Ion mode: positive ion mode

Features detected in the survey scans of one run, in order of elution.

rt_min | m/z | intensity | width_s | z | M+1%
8.67 | 387.165 | 9.1e0 | 4 | - | -
8.67 | 100.017 | 7.5e0 | 6 | - | -
8.68 | 140.959 | 7.1e0 | 4 | - | -
8.69 | 265.105 | 1.8e1 | 8 | - | -
8.70 | 110.022 | 3.0e1 | 16 | - | -
8.70 | 111.991 | 2.1e1 | 8 | - | -
8.71 | 124.960 | 8.1e0 | 5 | - | -
8.74 | 115.969 | 1.7e1 | 7 | - | -
8.74 | 139.993 | 1.7e1 | 6 | - | -
8.76 | 159.968 | 9.1e0 | 2 | - | -
8.77 | 112.966 | 1.3e1 | 3 | - | -
8.77 | 117.966 | 7.1e0 | 8 | - | -
8.79 | 101.075 | 8.1e0 | 7 | - | -
8.79 | 130.973 | 4.8e1 | 4 | - | -
8.80 | 186.956 | 4.6e1 | 4 | - | -
8.80 | 115.969 | 2.0e1 | 3 | - | -
8.80 | 171.994 | 1.5e1 | 6 | - | -
8.80 | 156.979 | 1.1e1 | 4 | - | -
8.81 | 176.967 | 6.5e0 | 4 | - | -
8.83 | 158.006 | 4.1e1 | 16 | - | -
8.84 | 158.003 | 3.5e1 | 9 | - | -
8.84 | 114.978 | 1.1e1 | 5 | - | -
8.84 | 236.937 | 7.1e0 | 5 | - | -
8.85 | 130.018 | 1.9e1 | 5 | - | -
8.85 | 111.525 | 1.5e1 | 16 | - | -
8.85 | 112.519 | 9.1e0 | 8 | - | -
8.86 | 113.021 | 1.1e1 | 5 | - | -
8.86 | 145.956 | 9.1e0 | 3 | - | -
8.89 | 111.991 | 1.6e1 | 6 | - | -
8.90 | 112.960 | 1.3e1 | 5 | - | -
8.90 | 130.971 | 5.4e1 | 27 | - | -
8.93 | 143.965 | 2.1e1 | 5 | - | -
8.95 | 111.986 | 2.6e1 | 5 | - | -
8.95 | 182.982 | 1.5e1 | 2 | - | -
8.96 | 156.970 | 1.5e1 | 4 | - | -
8.99 | 169.979 | 1.8e1 | 7 | - | -
8.99 | 115.968 | 1.7e1 | 9 | - | -
8.99 | 137.998 | 6.4e0 | 5 | - | -
9.01 | 171.997 | 1.3e1 | 4 | - | -
9.01 | 102.095 | 6.7e0 | 3 | - | -
9.03 | 158.004 | 3.0e1 | 3 | - | -
9.04 | 297.233 | 1.8e1 | 6 | - | -
9.04 | 102.019 | 1.5e1 | 11 | - | -
9.04 | 100.517 | 1.3e1 | 4 | - | -
9.04 | 113.018 | 1.1e1 | 6 | - | -
9.05 | 111.524 | 1.3e1 | 4 | - | -
9.06 | 130.011 | 2.1e1 | 6 | - | -
9.06 | 426.124 | 8.1e0 | 4 | - | -
9.07 | 267.116 | 5.1e1 | 4 | - | -
9.07 | 156.989 | 7.6e0 | 5 | - | -
9.07 | 487.075 | 2.0e1 | 7 | - | -
9.07 | 467.202 | 2.0e1 | 6 | - | -
9.07 | 169.982 | 1.4e1 | 4 | - | -
9.07 | 112.960 | 1.4e1 | 3 | - | -
9.07 | 236.946 | 6.5e0 | 2 | - | -
9.09 | 474.226 | 5.9e1 | 8 | 1 | 45
9.09 | 795.279 | 5.9e1 | 7 | - | -
9.09 | 158.007 | 3.5e1 | 3 | - | -
9.11 | 128.957 | 4.2e1 | 6 | - | -
9.11 | 369.154 | 3.0e1 | 6 | - | -
9.11 | 149.023 | 1.2e1 | 4 | - | -
9.12 | 425.115 | 4.3e1 | 6 | - | -
9.12 | 419.203 | 3.6e1 | 6 | - | -
9.12 | 130.015 | 1.6e1 | 4 | - | -
9.12 | 182.978 | 1.4e1 | 8 | - | -
9.13 | 792.327 | 9.1e0 | 4 | - | -
9.13 | 112.519 | 8.1e0 | 9 | - | -
9.14 | 389.164 | 3.7e1 | 2 | - | -
9.14 | 488.233 | 2.6e1 | 5 | - | -
9.14 | 147.066 | 1.4e1 | 4 | - | -
9.15 | 790.325 | 3.3e1 | 2 | - | -
9.16 | 466.198 | 4.3e1 | 9 | - | -
9.16 | 153.983 | 1.0e1 | 5 | - | -
9.16 | 460.226 | 9.1e0 | 3 | - | -
9.16 | 488.076 | 7.1e0 | 4 | - | -
9.16 | 119.056 | 7.1e0 | 7 | - | -
9.17 | 267.115 | 5.4e1 | 3 | - | -
9.17 | 186.954 | 4.3e1 | 2 | - | -
9.17 | 236.925 | 7.1e0 | 4 | - | -
9.18 | 141.964 | 4.0e1 | 7 | - | -
9.18 | 241.878 | 1.3e1 | 6 | - | -
9.18 | 155.004 | 9.1e0 | 4 | - | -
9.19 | 130.012 | 1.6e1 | 9 | - | -
9.20 | 101.079 | 1.1e1 | 4 | - | -
9.22 | 115.970 | 2.1e1 | 13 | - | -
9.23 | 258.884 | 1.0e1 | 9 | - | -
9.25 | 159.959 | 1.1e1 | 6 | - | -
9.25 | 117.962 | 1.1e1 | 8 | - | -
9.26 | 130.974 | 4.9e1 | 7 | - | -
9.27 | 182.984 | 1.0e1 | 7 | - | -
9.27 | 165.992 | 8.1e0 | 6 | - | -
9.28 | 110.023 | 2.9e1 | 29 | - | -
9.28 | 130.017 | 1.9e1 | 5 | - | -
9.29 | 387.165 | 3.5e1 | 3 | - | -
9.33 | 169.978 | 2.2e1 | 4 | - | -
9.33 | 129.956 | 6.1e0 | 6 | - | -
9.34 | 275.197 | 8.1e0 | 4 | - | -
9.34 | 101.083 | 7.9e0 | 4 | - | -
9.34 | 158.005 | 3.5e1 | 30 | - | -
9.34 | 117.966 | 7.1e0 | 4 | - | -
9.35 | 111.989 | 1.6e1 | 3 | - | -
9.37 | 112.968 | 1.0e1 | 5 | - | -
9.37 | 156.963 | 8.1e0 | 4 | - | -
9.39 | 130.971 | 4.6e1 | 5 | - | -
9.39 | 241.884 | 1.2e1 | 5 | - | -
9.39 | 159.972 | 1.1e1 | 7 | - | -
9.40 | 141.966 | 4.4e1 | 8 | - | -
9.41 | 154.985 | 1.9e1 | 4 | - | -
9.41 | 112.963 | 1.2e1 | 3 | - | -
9.42 | 145.927 | 8.7e0 | 3 | - | -
9.44 | 126.966 | 6.1e0 | 8 | - | -
9.45 | 110.024 | 2.8e1 | 10 | - | -
9.46 | 115.968 | 1.9e1 | 7 | - | -
9.46 | 169.977 | 1.3e1 | 5 | - | -
9.46 | 117.962 | 1.1e1 | 3 | - | -
9.46 | 131.972 | 7.1e0 | 4 | - | -
9.50 | 130.973 | 4.4e1 | 7 | - | -
9.50 | 128.954 | 3.5e1 | 5 | - | -
9.51 | 100.015 | 7.5e0 | 13 | - | -
9.52 | 130.014 | 2.2e1 | 14 | - | -
9.54 | 143.961 | 9.1e0 | 5 | - | -
9.54 | 144.982 | 7.1e0 | 3 | - | -
9.55 | 116.982 | 7.1e0 | 5 | - | -
9.57 | 112.965 | 9.2e0 | 8 | - | -
9.59 | 128.957 | 3.6e1 | 4 | - | -
9.61 | 141.962 | 3.9e1 | 14 | - | -
9.61 | 113.020 | 1.5e1 | 11 | - | -
9.62 | 137.973 | 7.1e0 | 3 | - | -
9.64 | 171.999 | 9.1e0 | 5 | - | -
9.64 | 145.961 | 8.8e0 | 4 | - | -
9.65 | 186.958 | 4.5e1 | 15 | - | -
9.65 | 130.969 | 4.0e1 | 7 | - | -
9.67 | 113.969 | 4.9e1 | 9 | - | -
9.67 | 130.012 | 2.0e1 | 4 | - | -
9.67 | 153.982 | 8.7e0 | 3 | - | -
9.70 | 115.970 | 1.9e1 | 4 | - | -
9.70 | 112.522 | 9.1e0 | 4 | - | -
9.70 | 142.989 | 7.1e0 | 5 | - | -
9.72 | 182.975 | 1.7e1 | 7 | - | -
9.77 | 186.961 | 3.7e1 | 10 | - | -
9.77 | 159.967 | 1.1e1 | 5 | - | -
9.77 | 114.978 | 7.2e0 | 7 | - | -
9.78 | 100.514 | 2.5e1 | 48 | - | -
9.79 | 275.191 | 9.1e0 | 4 | - | -
9.81 | 139.989 | 2.6e1 | 5 | - | -
9.83 | 113.970 | 5.5e1 | 18 | - | -
9.83 | 111.525 | 2.2e1 | 14 | - | -
9.83 | 112.519 | 1.0e1 | 7 | - | -
9.83 | 141.967 | 5.4e1 | 10 | - | -
9.83 | 208.935 | 6.1e0 | 6 | - | -
9.84 | 169.981 | 1.6e1 | 11 | - | -
9.86 | 110.023 | 3.9e1 | 38 | - | -
9.86 | 186.956 | 3.8e1 | 9 | - | -
9.86 | 143.042 | 1.1e1 | 5 | - | -
9.86 | 171.996 | 9.1e0 | 2 | - | -
9.87 | 158.004 | 3.8e1 | 14 | - | -
9.89 | 130.971 | 4.8e1 | 27 | - | -
9.89 | 183.080 | 2.7e1 | 7 | - | -
9.89 | 113.021 | 1.1e1 | 6 | - | -
9.89 | 114.971 | 6.4e0 | 5 | - | -
9.90 | 100.015 | 7.5e0 | 6 | - | -
9.91 | 141.005 | 8.1e0 | 2 | - | -
9.92 | 130.012 | 1.8e1 | 5 | - | -
9.93 | 139.992 | 2.7e1 | 4 | - | -
9.93 | 115.972 | 2.1e1 | 12 | - | -
9.94 | 145.938 | 1.1e1 | 6 | - | -
9.98 | 101.080 | 9.8e0 | 6 | - | -
9.99 | 144.993 | 7.1e0 | 2 | - | -
10.00 | 128.956 | 4.2e1 | 33 | - | -
10.00 | 112.963 | 1.3e1 | 6 | - | -
10.00 | 437.170 | 9.1e0 | 3 | - | -
10.01 | 258.875 | 8.1e0 | 4 | - | -
10.02 | 158.007 | 2.9e1 | 5 | - | -
10.03 | 113.020 | 1.5e1 | 5 | - | -
10.03 | 156.965 | 1.1e1 | 6 | - | -
10.04 | 113.969 | 5.1e1 | 20 | - | -
10.05 | 186.957 | 2.9e1 | 4 | - | -
10.06 | 415.197 | 2.1e1 | 5 | - | -
10.06 | 145.928 | 1.0e1 | 2 | - | -
10.07 | 154.988 | 1.2e1 | 4 | - | -
10.08 | 130.012 | 1.7e1 | 9 | - | -
10.10 | 102.020 | 1.3e1 | 4 | - | -
10.11 | 415.191 | 1.5e1 | 2 | - | -
10.12 | 139.990 | 2.3e1 | 14 | - | -
10.13 | 141.964 | 4.9e1 | 31 | - | -
10.13 | 158.004 | 3.5e1 | 7 | - | -
10.13 | 186.961 | 3.4e1 | 3 | - | -
10.13 | 460.247 | 3.1e1 | 3 | - | -
10.14 | 143.047 | 1.1e1 | 5 | - | -
10.15 | 111.524 | 2.0e1 | 20 | - | -
10.16 | 169.981 | 1.5e1 | 8 | - | -
10.18 | 128.959 | 3.2e1 | 6 | - | -
10.18 | 143.962 | 1.5e1 | 5 | - | -
10.20 | 143.043 | 1.0e1 | 4 | - | -
10.21 | 130.971 | 3.7e1 | 22 | - | -
10.21 | 191.179 | 1.0e1 | 8 | - | -
10.22 | 110.026 | 3.3e1 | 5 | - | -
10.22 | 115.974 | 2.0e1 | 6 | - | -
10.22 | 347.286 | 9.1e0 | 6 | - | -
10.22 | 130.017 | 1.9e1 | 5 | - | -
